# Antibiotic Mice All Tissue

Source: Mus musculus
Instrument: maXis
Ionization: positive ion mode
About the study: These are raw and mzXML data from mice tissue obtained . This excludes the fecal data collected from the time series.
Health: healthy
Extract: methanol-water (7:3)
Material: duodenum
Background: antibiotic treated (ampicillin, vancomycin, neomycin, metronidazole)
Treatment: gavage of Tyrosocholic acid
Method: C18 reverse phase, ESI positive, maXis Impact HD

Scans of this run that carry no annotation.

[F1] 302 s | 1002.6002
464.281(999)
465.284(333)
466.284(80)
482.291(358)
483.295(114)
484.294(35)
500.303(86)

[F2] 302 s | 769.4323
161.132(61)
208.063(129)
215.193(91)
326.168(52)
464.280(999)
465.285(325)
466.274(65)
466.308(56)
467.286(52)
480.283(52)
482.289(203)
483.294(146)
484.295(55)
500.305(75)
504.258(57)
505.274(59)
517.331(116)
522.233(52)
522.284(256)
523.290(62)
602.306(61)
655.353(55)

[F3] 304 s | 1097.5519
208.066(76)
352.157(62)
464.227(97)
464.283(999)
465.291(219)
478.232(60)
482.289(136)
483.275(62)
500.300(114)
504.270(77)
517.325(108)
522.286(254)
523.334(62)
579.398(69)
599.293(79)
767.113(65)
972.496(59)
972.959(69)
996.905(77)
998.258(62)
1087.933(76)
1095.574(73)

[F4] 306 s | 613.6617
86.095(210)
102.049(77)
120.077(183)
129.102(133)
171.111(102)
173.126(451)
174.137(87)
201.122(999)
217.079(147)
227.182(70)
229.112(95)
229.138(80)
231.118(75)
242.183(71)
244.158(76)
330.167(180)
372.164(67)
380.153(69)
383.334(98)
462.265(132)
571.257(72)
590.275(78)

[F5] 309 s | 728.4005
86.093(76)
107.964(67)
120.078(73)
129.101(84)
130.047(63)
136.075(463)
156.077(99)
159.093(118)
166.077(89)
173.128(73)
186.124(68)
187.106(999)
199.166(89)
214.147(72)
215.138(109)
229.157(66)
263.136(115)
350.171(211)
476.229(72)
480.277(68)
557.343(70)
594.287(76)

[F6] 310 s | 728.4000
86.094(98)
136.075(319)
159.118(72)
164.082(72)
166.082(92)
187.066(92)
187.107(999)
188.104(167)
189.115(134)
197.128(136)
200.109(80)
201.116(116)
215.142(180)
219.114(74)
251.113(110)
350.172(207)
430.228(90)
462.253(92)
469.263(80)
644.026(91)
652.372(86)
669.627(77)

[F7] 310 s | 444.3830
81.061(55)
109.100(72)
110.088(55)
118.065(61)
120.078(65)
130.105(85)
134.101(59)
136.088(58)
136.117(57)
140.110(57)
143.090(81)
157.060(67)
185.135(72)
187.143(82)
216.132(57)
220.173(79)
222.222(84)
260.189(101)
370.242(58)
426.365(147)
442.374(55)
444.380(999)

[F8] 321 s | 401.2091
81.066(49)
115.962(42)
116.016(82)
123.025(72)
134.061(48)
135.069(41)
137.078(40)
154.032(91)
204.175(57)
220.176(46)
220.207(52)
222.184(999)
223.191(163)
227.115(69)
239.145(171)
241.199(69)
246.185(77)
262.178(297)
274.169(52)
280.173(305)
298.174(66)
308.157(94)

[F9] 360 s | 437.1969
107.066(29)
111.082(33)
119.080(44)
119.096(31)
120.097(38)
135.068(30)
136.075(43)
140.104(31)
144.025(42)
149.021(30)
157.075(30)
161.127(30)
168.044(32)
195.088(30)
195.114(31)
223.171(30)
254.126(31)
261.141(35)
303.089(43)
303.121(52)
308.914(32)
437.196(999)

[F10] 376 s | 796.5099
85.053(34)
104.107(506)
120.079(76)
129.104(85)
159.086(45)
172.072(49)
185.086(45)
197.127(36)
198.117(35)
223.103(40)
234.108(50)
251.097(35)
337.283(38)
359.116(35)
457.165(39)
457.232(669)
458.234(179)
494.314(48)
513.271(35)
516.303(999)
517.307(284)
591.282(37)

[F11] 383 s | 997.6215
184.073(793)
185.077(41)
478.292(46)
520.339(999)
521.342(276)
522.344(58)

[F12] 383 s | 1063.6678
184.074(999)
185.075(56)
502.291(57)
520.338(648)
521.342(166)
542.317(109)
544.342(605)
545.341(238)
546.351(34)
566.314(144)
568.342(63)
1063.668(234)

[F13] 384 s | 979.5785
184.075(159)
216.061(85)
242.150(58)
330.281(89)
337.274(359)
338.276(123)
361.269(351)
362.270(143)
459.249(54)
460.277(200)
478.295(748)
479.300(159)
484.279(170)
500.289(137)
502.225(61)
502.294(999)
503.299(309)
504.294(150)
526.295(79)
527.303(182)
542.313(55)
543.336(54)

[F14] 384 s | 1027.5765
120.080(61)
184.073(184)
198.052(67)
216.056(129)
229.157(53)
287.230(67)
361.273(402)
385.274(198)
386.281(130)
484.280(126)
485.290(81)
502.293(926)
503.292(106)
508.286(145)
520.342(88)
524.278(279)
525.288(137)
526.292(999)
527.296(356)
528.306(78)
544.345(100)
548.272(70)

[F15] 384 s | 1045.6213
184.075(740)
242.151(166)
317.192(89)
337.272(124)
355.234(97)
361.273(121)
478.287(178)
488.255(155)
502.287(129)
520.345(460)
521.345(131)
524.280(116)
526.295(104)
542.325(204)
544.342(999)
545.341(308)
548.273(119)
560.297(96)
566.322(160)
568.345(193)
590.315(139)
595.293(99)

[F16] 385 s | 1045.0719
104.106(68)
175.124(43)
246.154(78)
313.264(49)
317.194(81)
431.242(56)
451.114(42)
488.256(153)
502.292(51)
520.338(999)
521.344(179)
522.351(57)
542.203(41)
542.320(520)
543.325(129)
544.333(81)
568.330(70)
595.282(72)
673.376(54)
801.395(44)
1040.661(59)
1041.663(68)

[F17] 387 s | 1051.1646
104.105(60)
503.331(35)
520.338(999)
521.342(376)
522.343(105)
542.319(313)
543.325(86)
544.336(300)
545.341(123)
568.338(87)
569.343(35)
1039.671(323)
1040.682(213)
1041.682(125)

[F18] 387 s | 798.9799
104.106(999)
105.110(63)
184.072(35)
483.235(101)
520.341(179)
522.366(36)
542.320(523)
543.333(81)
544.339(98)
566.320(85)
567.319(64)
568.336(45)
798.979(100)

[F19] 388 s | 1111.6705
104.107(293)
184.074(162)
520.341(113)
521.342(63)
526.329(41)
542.320(217)
543.320(55)
544.339(999)
545.341(248)
546.349(35)
550.318(32)
566.319(194)
567.324(73)
568.339(894)
569.343(300)
570.348(87)
590.318(135)
591.322(57)
647.435(50)
1109.651(66)
1111.675(352)

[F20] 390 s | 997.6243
104.109(230)
120.083(66)
184.070(222)
213.079(61)
274.149(49)
298.218(50)
303.124(55)
313.272(63)
314.275(139)
361.304(57)
473.233(66)
483.250(144)
500.281(51)
520.341(411)
521.338(122)
542.323(572)
543.320(225)
544.338(999)
545.334(151)
558.280(51)
566.327(57)
567.327(82)

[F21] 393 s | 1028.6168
104.106(105)
120.078(41)
184.071(173)
313.271(79)
337.269(35)
459.245(37)
496.329(100)
497.340(59)
502.321(36)
508.338(154)
518.323(393)
519.320(95)
520.182(56)
520.218(47)
520.334(999)
521.339(323)
522.342(39)
530.323(36)
531.265(62)
542.307(39)
543.314(36)
566.300(32)

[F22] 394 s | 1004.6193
184.074(999)
185.079(54)
313.274(38)
454.284(35)
496.337(716)
497.343(174)
498.351(55)
509.332(31)
518.324(103)

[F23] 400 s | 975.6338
104.106(69)
184.072(104)
478.326(36)
496.335(999)
497.341(253)
498.344(53)

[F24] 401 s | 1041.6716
104.106(127)
184.071(153)
496.333(999)
497.337(302)
518.313(43)
528.350(31)
546.348(857)
547.353(271)
548.353(74)
599.434(49)
649.449(31)
1041.675(406)

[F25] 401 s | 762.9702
104.105(999)
105.110(42)
184.071(40)
478.326(43)
496.344(82)
515.303(49)
515.818(32)
518.312(330)
519.324(80)
762.979(137)

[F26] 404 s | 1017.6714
104.105(181)
184.070(701)
185.074(34)
459.246(31)
480.293(69)
496.327(999)
497.331(254)
498.340(48)
518.304(233)
519.317(100)
520.321(84)
521.332(30)
522.344(698)
523.349(177)
524.328(39)
536.364(39)
544.319(38)
1013.646(42)
1014.583(46)
1014.626(41)
1015.657(32)

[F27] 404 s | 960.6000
339.285(318)
340.290(64)
419.253(32)
462.292(177)
463.294(49)
480.305(999)
481.309(267)
482.309(45)

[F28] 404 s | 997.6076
104.105(86)
184.069(999)
459.237(32)
480.294(53)
496.324(171)
497.323(115)
498.335(50)
518.310(366)
519.318(102)
520.324(135)
522.344(786)
523.344(145)

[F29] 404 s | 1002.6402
184.069(84)
480.299(101)
518.309(37)
520.326(39)
522.340(999)
523.343(269)
524.343(53)

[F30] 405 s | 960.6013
184.073(59)
339.288(438)
340.289(83)
419.255(41)
462.296(204)
463.305(53)
480.309(999)
481.313(256)
482.317(56)
522.355(39)

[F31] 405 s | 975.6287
104.109(50)
184.074(104)
496.333(999)
497.339(217)
498.318(39)

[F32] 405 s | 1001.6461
184.071(946)
185.074(64)
480.300(85)
481.308(31)
504.341(33)
518.315(97)
519.331(34)
520.335(64)
522.350(999)
523.358(253)
524.353(55)

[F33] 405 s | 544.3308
86.099(127)
95.086(52)
104.108(169)
105.068(38)
109.101(38)
122.101(30)
124.997(30)
135.113(36)
146.982(999)
147.104(42)
147.986(42)
184.075(704)
185.061(68)
202.999(33)
265.256(62)
339.270(203)
339.299(351)
340.273(51)
341.298(31)
362.282(31)
485.250(108)
544.338(31)

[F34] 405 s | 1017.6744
104.105(134)
129.108(59)
184.072(936)
185.078(74)
198.085(60)
261.095(52)
312.154(61)
438.297(242)
439.296(51)
480.304(119)
496.269(82)
496.337(999)
497.335(233)
498.328(54)
503.306(49)
505.339(51)
518.318(149)
522.351(699)
523.364(124)
535.347(75)
540.365(208)
544.331(94)

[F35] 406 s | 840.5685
104.107(76)
146.980(122)
339.276(32)
483.258(67)
485.212(70)
485.261(335)
486.198(37)
486.268(64)
518.312(44)
542.315(134)
543.328(58)
544.331(999)
545.276(42)
545.336(308)
546.344(53)

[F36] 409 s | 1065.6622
104.110(187)
184.069(121)
215.128(46)
285.097(49)
467.292(59)
485.168(51)
485.242(47)
485.331(52)
496.340(91)
502.311(54)
522.278(112)
522.363(474)
523.272(50)
523.315(105)
523.383(121)
544.315(879)
545.280(124)
545.338(242)
546.314(137)
607.446(63)
625.463(59)
1065.661(999)

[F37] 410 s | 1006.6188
104.104(79)
184.056(122)
504.335(42)
522.357(999)
523.313(147)
523.366(280)
524.356(75)
544.327(31)

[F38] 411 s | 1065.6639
104.105(249)
485.252(77)
522.338(78)
544.320(999)
545.324(286)
546.330(62)
1065.652(258)

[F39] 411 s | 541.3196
86.094(34)
104.105(729)
105.110(54)
146.977(50)
184.070(43)
339.285(80)
485.255(999)
486.258(70)
504.277(34)
504.338(105)
505.346(30)
541.320(37)

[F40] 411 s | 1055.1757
104.102(128)
184.059(49)
481.284(40)
522.336(999)
523.267(58)
523.346(327)
524.348(73)
525.354(40)
544.318(330)
545.335(95)
545.372(93)
592.297(39)
1043.681(282)
1043.815(61)
1044.498(54)
1044.683(126)
1045.655(42)
1045.718(58)

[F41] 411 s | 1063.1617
104.102(197)
227.166(35)
467.246(38)
467.286(60)
485.211(38)
522.343(232)
523.347(127)
523.377(123)
536.332(48)
544.329(999)
545.333(474)
546.335(126)
574.302(35)
625.437(38)
626.396(48)
1059.624(37)

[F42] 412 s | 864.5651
81.031(66)
101.076(60)
104.086(121)
104.105(192)
201.133(75)
284.187(64)
373.202(60)
485.261(464)
486.254(185)
514.750(65)
522.332(56)
544.330(999)
545.331(341)
546.359(93)
603.514(82)
799.144(55)

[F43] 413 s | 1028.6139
104.106(214)
171.107(38)
184.070(68)
196.018(36)
217.060(44)
483.254(41)
485.276(78)
496.342(37)
510.213(44)
510.342(70)
518.311(47)
520.364(45)
522.350(376)
523.336(55)
523.369(77)
542.310(44)
544.329(999)
545.307(101)
545.341(263)
545.399(36)
546.313(51)

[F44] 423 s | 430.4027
109.104(44)
110.097(29)
113.000(192)
131.089(34)
135.054(34)
136.112(33)
169.022(87)
199.160(36)
220.164(32)
224.234(111)
225.245(40)
239.264(31)
250.051(31)
250.235(36)
260.191(69)
262.212(145)
264.259(34)
274.230(31)
316.274(32)
410.369(31)
428.385(601)
430.400(999)

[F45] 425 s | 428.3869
95.079(86)
111.119(102)
112.999(290)
119.082(80)
123.113(86)
130.084(86)
135.112(88)
146.175(83)
169.024(281)
185.077(94)
185.132(103)
203.139(86)
220.167(76)
224.204(106)
224.229(162)
250.253(155)
262.223(167)
428.382(999)

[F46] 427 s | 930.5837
136.080(66)
167.070(30)
198.000(32)
215.147(32)
251.195(37)
341.224(30)
341.305(999)
342.312(264)
423.299(32)
435.206(35)
464.074(33)
482.326(163)
483.341(41)
487.223(40)
496.349(34)
518.265(30)

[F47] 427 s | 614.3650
122.061(127)
140.073(150)
158.080(548)
159.082(48)
176.092(403)
220.038(138)
276.062(88)
294.069(85)
341.306(999)
342.310(268)
542.319(77)
548.328(35)
560.336(149)
561.330(76)

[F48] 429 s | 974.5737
106.052(177)
107.053(53)
111.116(48)
155.010(45)
186.011(39)
234.105(45)
242.036(64)
247.110(38)
260.046(95)
341.303(999)
342.307(285)
354.303(104)
355.290(39)
421.257(448)
422.276(167)
508.234(59)
508.310(208)
509.248(43)
509.302(116)
510.298(48)
526.311(503)
527.311(139)

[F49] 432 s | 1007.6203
341.302(372)
342.302(74)
421.264(89)
464.307(180)
465.309(39)
482.318(999)
483.326(230)
484.327(41)
526.309(94)
527.311(32)

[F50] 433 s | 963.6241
341.297(340)
342.301(67)
421.263(32)
464.304(182)
465.308(47)
482.314(999)
483.318(245)
484.318(38)

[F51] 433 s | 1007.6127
341.299(299)
342.303(72)
421.264(51)
464.305(168)
465.309(41)
482.316(999)
483.318(257)
484.322(40)
524.360(31)
526.305(58)

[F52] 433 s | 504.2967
97.104(40)
111.112(61)
120.965(49)
136.927(75)
159.075(63)
174.085(38)
176.996(66)
187.139(47)
195.003(500)
210.971(62)
234.994(41)
341.303(622)
342.302(133)
381.283(68)
443.203(62)
443.253(167)
460.215(42)
461.263(999)
462.271(234)
463.262(86)
478.222(102)
495.228(47)

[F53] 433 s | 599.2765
104.105(74)
155.009(131)
156.083(39)
173.022(41)
184.071(83)
201.860(42)
202.016(40)
203.171(46)
210.114(44)
298.127(47)
299.133(46)
313.149(999)
314.156(270)
315.150(50)
341.298(324)
342.298(41)
457.204(40)
472.291(43)
537.232(42)
580.526(37)

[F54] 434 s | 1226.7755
341.297(30)
464.310(37)
482.315(999)
483.318(196)
485.336(34)
504.296(52)
505.304(33)
525.392(35)
526.285(33)
530.320(40)
963.621(212)
964.605(40)
985.595(31)
1007.903(31)
1008.591(51)

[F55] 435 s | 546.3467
97.099(38)
120.970(34)
146.979(999)
147.986(35)
176.993(43)
184.071(283)
207.995(50)
228.977(67)
244.160(38)
285.277(66)
286.285(38)
341.302(635)
342.308(112)
443.255(35)
444.252(48)
459.209(33)
461.258(153)
477.198(32)
477.227(33)
487.273(241)
488.274(51)
546.345(59)

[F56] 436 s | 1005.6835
104.108(54)
184.073(701)
185.074(77)
341.312(325)
342.307(103)
369.229(50)
421.259(79)
436.190(51)
464.311(145)
465.318(69)
482.322(552)
483.328(158)
506.347(118)
508.300(71)
522.364(52)
524.281(99)
524.371(999)
525.368(395)
526.311(137)
526.363(84)
546.354(161)
984.561(53)

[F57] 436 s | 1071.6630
104.106(41)
184.072(303)
341.301(36)
487.282(80)
524.315(34)
524.372(181)
525.374(65)
526.321(36)
544.354(34)
546.237(69)
546.351(999)
547.359(359)
548.295(295)
548.409(34)
549.301(119)
550.312(55)
726.569(30)
1069.692(35)

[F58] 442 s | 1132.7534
104.107(72)
184.075(39)
524.305(106)
524.363(999)
525.370(223)
526.377(43)

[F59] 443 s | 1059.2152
104.106(100)
184.076(35)
524.359(999)
525.276(41)
525.361(240)
526.352(60)
546.339(249)
547.357(101)
1047.497(45)
1047.573(61)
1047.720(413)
1048.558(32)
1048.719(428)
1048.820(58)
1049.727(93)
1049.795(47)
1050.732(33)

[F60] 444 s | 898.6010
104.105(165)
487.272(191)
488.273(41)
546.344(999)
547.348(289)
548.350(53)

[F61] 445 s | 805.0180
104.105(293)
105.109(85)
184.069(999)
185.071(41)
225.064(37)
487.275(78)
524.363(146)
526.390(37)
527.260(51)
546.245(51)
546.342(536)
547.351(105)
550.812(37)

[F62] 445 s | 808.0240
84.080(48)
86.096(103)
104.104(306)
134.046(61)
184.069(999)
185.074(115)
240.098(60)
334.948(50)
408.248(54)
411.132(50)
430.232(47)
487.272(77)
524.354(70)
546.342(482)
547.343(257)
548.350(56)
687.323(55)
750.641(54)

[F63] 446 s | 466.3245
84.080(54)
98.983(47)
155.009(113)
294.313(999)
295.314(242)
312.323(232)
313.326(72)
392.281(34)
